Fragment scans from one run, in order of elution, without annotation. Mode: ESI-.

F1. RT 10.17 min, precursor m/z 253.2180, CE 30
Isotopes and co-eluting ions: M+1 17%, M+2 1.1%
Large: [253.2182]
Small: [164.9873; 185.9338; 131.1283]

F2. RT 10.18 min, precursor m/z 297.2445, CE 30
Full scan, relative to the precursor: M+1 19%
Large: [297.2450; 112.9846; 68.9946; 251.2388]
Medium: [164.9917; 97.8801; 136.9593]

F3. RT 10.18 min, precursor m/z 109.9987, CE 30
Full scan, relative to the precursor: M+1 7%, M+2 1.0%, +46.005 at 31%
Large: [109.9990]
Medium: [82.0076; 66.0808; 59.8891]

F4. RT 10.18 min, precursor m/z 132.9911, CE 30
Large: [68.9946; 112.9848; 115.9199]
Small: [71.0126; 74.0295]

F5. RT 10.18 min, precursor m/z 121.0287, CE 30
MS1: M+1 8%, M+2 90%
Large: [121.0286; 61.9870]
Medium: [108.6040; 103.3673; 91.9248]

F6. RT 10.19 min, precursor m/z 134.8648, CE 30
Large: [134.8653; 99.9249]

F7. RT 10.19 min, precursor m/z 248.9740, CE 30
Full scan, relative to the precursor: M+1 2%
Large: [248.9744; 164.9861]
Medium: [165.0394; 116.0392]

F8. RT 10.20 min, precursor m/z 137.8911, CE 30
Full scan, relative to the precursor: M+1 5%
Large: [137.8912; 96.9590]
Medium: [108.0208]
Small: [82.9603]

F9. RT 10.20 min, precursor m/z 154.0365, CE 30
Large: [127.0255; 85.0034; 87.9993]
Medium: [98.1043; 102.8915; 57.9402; 60.9154; 53.9750]

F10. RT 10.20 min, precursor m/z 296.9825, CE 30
Large: [112.9844; 251.2395; 68.9944]
Medium: [113.8746; 159.9801; 164.9367]

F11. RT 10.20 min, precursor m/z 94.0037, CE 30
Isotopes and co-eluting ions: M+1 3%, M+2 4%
Large: [65.3998; 82.2923; 53.1971; 67.9368; 53.5492; 54.6473; 66.3535; 50.1113; 58.1684]

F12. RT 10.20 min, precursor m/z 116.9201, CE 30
Large: [99.9248; 66.0085]
Medium: [100.9249; 90.0088; 73.0284]

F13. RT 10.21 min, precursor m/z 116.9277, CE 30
Large: [116.9277; 99.9248]
Medium: [66.0086]
Small: [90.0088; 100.9250; 73.0283]

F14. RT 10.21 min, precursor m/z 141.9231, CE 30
Large: [99.9249]
Medium: [109.9331; 100.9252; 141.9231]

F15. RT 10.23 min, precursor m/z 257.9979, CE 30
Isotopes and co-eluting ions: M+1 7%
Large: [237.9917; 164.9929; 165.0454; 129.0449; 159.1011; 71.0157; 58.0059; 51.0499]

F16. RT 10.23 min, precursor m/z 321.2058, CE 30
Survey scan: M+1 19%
Large: [253.2181; 164.9909]
Medium: [102.9005; 164.9626]

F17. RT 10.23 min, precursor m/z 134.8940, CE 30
Large: [134.8940]
Small: [99.9248; 117.1203]

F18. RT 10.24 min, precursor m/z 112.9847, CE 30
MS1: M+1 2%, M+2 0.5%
Large: [68.9946]
Small: [112.9851]

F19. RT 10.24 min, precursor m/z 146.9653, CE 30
Large: [61.9872]

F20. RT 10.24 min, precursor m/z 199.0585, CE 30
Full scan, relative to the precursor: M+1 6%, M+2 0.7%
Large: [61.9872]
Small: [164.9941; 162.8388; 146.0809]

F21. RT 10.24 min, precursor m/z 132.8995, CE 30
Large: [68.9946; 132.8995; 112.9847; 115.9198]
Small: [71.0126]

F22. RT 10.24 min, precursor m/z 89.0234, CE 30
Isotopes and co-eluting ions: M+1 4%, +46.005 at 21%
Large: [89.0234]
Medium: [56.6280; 86.5490; 56.0910; 82.7288; 50.6428; 59.5817]

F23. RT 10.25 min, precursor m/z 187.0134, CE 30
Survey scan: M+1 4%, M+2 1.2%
Large: [164.9865; 140.2464; 119.6376; 63.4866; 141.2587; 79.7473; 50.1464; 63.8184; 51.1749]

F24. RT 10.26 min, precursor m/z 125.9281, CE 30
Large: [125.9281]
Small: [85.0034; 92.6262; 100.2310; 68.1287; 53.1749; 77.8352; 57.2185]

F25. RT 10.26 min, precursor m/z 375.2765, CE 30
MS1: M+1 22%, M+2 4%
Large: [164.9897; 223.9673; 257.2286; 110.0552; 266.2341; 156.8198; 194.8761; 109.9065]

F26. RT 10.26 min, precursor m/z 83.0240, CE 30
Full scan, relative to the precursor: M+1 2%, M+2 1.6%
Large: [83.0239]
Medium: [66.9580]
Small: [76.9592]

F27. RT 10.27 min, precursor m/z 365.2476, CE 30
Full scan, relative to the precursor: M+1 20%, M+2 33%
Large: [330.3138; 165.0418; 249.7334; 242.9632; 80.8725; 244.0015]

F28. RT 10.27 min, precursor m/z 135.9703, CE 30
Large: [135.9705; 66.0085; 65.0132]
Medium: [99.9249; 93.0196; 65.9974; 100.9248]

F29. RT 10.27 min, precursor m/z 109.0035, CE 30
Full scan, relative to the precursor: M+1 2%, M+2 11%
Large: [81.9923; 92.6284; 52.5496]

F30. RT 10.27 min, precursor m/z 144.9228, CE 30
Large: [115.9198; 80.9946]
Medium: [83.0494]

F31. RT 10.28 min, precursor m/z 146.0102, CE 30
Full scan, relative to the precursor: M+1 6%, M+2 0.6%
Large: [61.9872]
Small: [146.0111]

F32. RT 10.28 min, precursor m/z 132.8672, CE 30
Large: [132.8672; 68.9946]
Medium: [112.9846; 115.9201]
Small: [65.9972]

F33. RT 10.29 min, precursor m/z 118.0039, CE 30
Large: [66.0086]
Medium: [118.0046; 100.9252]
Small: [101.9230; 115.1468]

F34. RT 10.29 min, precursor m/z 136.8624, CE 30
Large: [136.8624; 99.9248]
Medium: [66.0086; 123.9924; 65.9974]
Small: [131.1496]

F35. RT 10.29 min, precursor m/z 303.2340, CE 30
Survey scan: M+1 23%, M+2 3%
Large: [303.2346; 164.9909; 59.0126; 165.0436; 164.9647; 75.9566; 70.9953; 129.9180]

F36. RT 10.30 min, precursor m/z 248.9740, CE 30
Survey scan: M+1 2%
Large: [248.9742; 164.9882]
Medium: [165.0338; 239.1076; 189.1257]

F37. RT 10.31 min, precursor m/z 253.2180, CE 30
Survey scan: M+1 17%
Large: [253.2182]
Small: [164.9887; 172.9740; 69.9741; 147.0778; 78.0759]

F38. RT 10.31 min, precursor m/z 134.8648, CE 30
Large: [134.8652; 99.9247]

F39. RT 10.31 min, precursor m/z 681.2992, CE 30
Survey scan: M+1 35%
Large: [164.9902; 659.9041; 478.3538; 427.3495; 155.0560; 164.9381; 284.2917; 85.0331]

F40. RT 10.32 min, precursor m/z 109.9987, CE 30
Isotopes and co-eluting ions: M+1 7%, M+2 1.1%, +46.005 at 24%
Large: [109.9988; 92.6292]
Medium: [92.6237; 99.5704]
Small: [66.8001; 69.5900; 58.5688; 51.3197]

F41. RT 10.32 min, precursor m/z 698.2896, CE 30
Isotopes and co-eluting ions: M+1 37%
Large: [61.9872]
Medium: [164.9837; 431.9943; 486.3893; 246.2863; 163.9649; 69.0184]

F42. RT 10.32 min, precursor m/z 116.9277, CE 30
Large: [116.9277; 99.9248]
Medium: [66.0086]
Small: [100.9250; 90.0088; 73.0283]

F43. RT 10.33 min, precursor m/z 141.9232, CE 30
Large: [99.9249]
Medium: [109.9331; 100.9248]

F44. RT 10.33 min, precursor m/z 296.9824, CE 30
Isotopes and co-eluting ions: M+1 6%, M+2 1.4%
Large: [112.9851; 68.9945]
Medium: [164.9930; 251.2394; 110.9201; 59.9234; 164.9469; 73.9379]

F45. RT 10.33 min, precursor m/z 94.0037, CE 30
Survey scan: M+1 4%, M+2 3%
Large: [94.0033; 85.5908; 78.7680; 55.6333; 58.6254]

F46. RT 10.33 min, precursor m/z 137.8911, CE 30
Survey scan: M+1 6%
Large: [137.8910; 96.9592]
Medium: [108.0207]
Small: [112.0038]

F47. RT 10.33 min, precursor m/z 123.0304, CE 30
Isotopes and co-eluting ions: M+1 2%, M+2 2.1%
Large: [96.0191]
Medium: [79.9561; 78.9081; 52.5626; 50.4303; 56.5970]

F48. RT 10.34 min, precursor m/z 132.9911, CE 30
Large: [68.9946; 112.9846; 115.9199]
Small: [115.0029; 106.0407; 71.0123; 95.0132]

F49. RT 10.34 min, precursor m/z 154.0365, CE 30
Large: [127.0254; 85.0033; 87.9995]
Medium: [154.0376; 103.1307; 96.9592]

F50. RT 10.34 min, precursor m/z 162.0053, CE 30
Large: [115.9199]
Medium: [118.0154; 66.0086; 61.9872; 116.9200; 118.9917]

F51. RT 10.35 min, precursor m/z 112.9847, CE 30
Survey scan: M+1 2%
Large: [68.9946]
Small: [112.9847]

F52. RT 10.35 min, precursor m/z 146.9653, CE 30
Large: [61.9872]

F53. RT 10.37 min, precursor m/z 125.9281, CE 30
Large: [125.9282]
Small: [70.1148; 52.7400; 54.8553; 51.4000; 57.0802; 58.5288]

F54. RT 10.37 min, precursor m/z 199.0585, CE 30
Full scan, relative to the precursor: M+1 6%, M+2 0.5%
Large: [61.9872]
Small: [164.9768; 106.0304; 115.9365]

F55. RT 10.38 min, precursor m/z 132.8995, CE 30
Large: [68.9946; 132.8995; 112.9847]
Medium: [115.9197]
Small: [106.0035; 115.0031; 90.0092; 58.0886; 63.9996]

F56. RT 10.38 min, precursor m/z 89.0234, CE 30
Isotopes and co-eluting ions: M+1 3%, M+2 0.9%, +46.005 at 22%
Large: [89.0234]
Medium: [76.3899; 55.6655]

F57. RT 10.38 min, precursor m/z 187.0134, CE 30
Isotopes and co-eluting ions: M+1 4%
Large: [164.9799; 70.0060; 75.0291; 151.8662; 63.9883; 57.9105; 56.9653]

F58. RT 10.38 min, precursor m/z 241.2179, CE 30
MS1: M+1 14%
Large: [241.2182; 164.9864]
Medium: [108.0063; 105.0067; 104.1050]

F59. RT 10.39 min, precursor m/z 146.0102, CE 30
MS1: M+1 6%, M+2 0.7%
Large: [61.9872]
Small: [146.0102]

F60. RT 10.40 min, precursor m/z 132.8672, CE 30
Large: [132.8671; 68.9946; 112.9847]
Medium: [115.9199]
Small: [106.0042]

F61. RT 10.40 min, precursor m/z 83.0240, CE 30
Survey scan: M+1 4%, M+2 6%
Large: [83.0240]
Medium: [66.9580]
Small: [68.0290; 58.0406; 75.9719]

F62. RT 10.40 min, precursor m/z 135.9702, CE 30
Large: [135.9704]
Medium: [93.0195; 65.0132; 66.0085; 99.9245; 93.0333; 80.9640; 109.0513]

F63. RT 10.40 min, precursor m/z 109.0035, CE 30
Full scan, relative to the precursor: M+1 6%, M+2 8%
Large: [81.9921; 109.0039; 105.0840; 97.0628; 104.9480]

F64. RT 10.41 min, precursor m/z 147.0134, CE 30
Large: [61.9872]

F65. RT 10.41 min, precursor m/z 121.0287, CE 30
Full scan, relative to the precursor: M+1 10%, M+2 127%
Large: [121.0285]
Medium: [61.9872; 65.9972; 54.9603]

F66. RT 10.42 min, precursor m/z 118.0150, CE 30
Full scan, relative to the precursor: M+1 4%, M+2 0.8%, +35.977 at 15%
Large: [66.0086; 118.0152]
Medium: [100.9249]

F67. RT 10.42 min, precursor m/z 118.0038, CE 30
Large: [66.0086]
Medium: [118.0034; 100.9251]

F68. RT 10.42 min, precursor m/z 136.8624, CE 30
Large: [136.8623; 99.9246]
Medium: [66.0085]

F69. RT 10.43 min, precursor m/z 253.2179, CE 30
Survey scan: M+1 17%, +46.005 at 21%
Large: [253.2191; 164.9798]
Medium: [164.9243; 247.2750; 209.1961; 131.0628; 70.9521; 63.8911]

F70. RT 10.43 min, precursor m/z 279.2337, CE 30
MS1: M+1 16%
Large: [279.2338]
Small: [96.0924; 164.9674; 66.8916]

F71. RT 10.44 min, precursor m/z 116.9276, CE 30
Large: [116.9277; 99.9249]
Medium: [66.0086]
Small: [90.0089; 100.9250; 73.0284]

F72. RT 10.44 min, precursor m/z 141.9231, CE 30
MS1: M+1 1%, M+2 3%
Large: [99.9249]
Medium: [109.9332; 100.9250]
Small: [141.9233]

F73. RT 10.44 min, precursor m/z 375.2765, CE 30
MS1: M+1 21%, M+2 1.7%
Large: [164.9632; 279.2322; 83.0690; 60.9280]

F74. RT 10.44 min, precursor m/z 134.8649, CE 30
Large: [134.8651; 99.9249]

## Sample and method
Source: Homo sapiens
MS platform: Thermo Q Exactive Orbitrap
Strain: T24 bladder cancer cell line
Time: 24 h
Treatment: normoxia (control)
Method: negative mode, reversed phase
Material: cultured cells
Sample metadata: chromatography: Reversed phase; Acquity UPLC HSS T3 (150 x 2.1mm,1.8um)
Project: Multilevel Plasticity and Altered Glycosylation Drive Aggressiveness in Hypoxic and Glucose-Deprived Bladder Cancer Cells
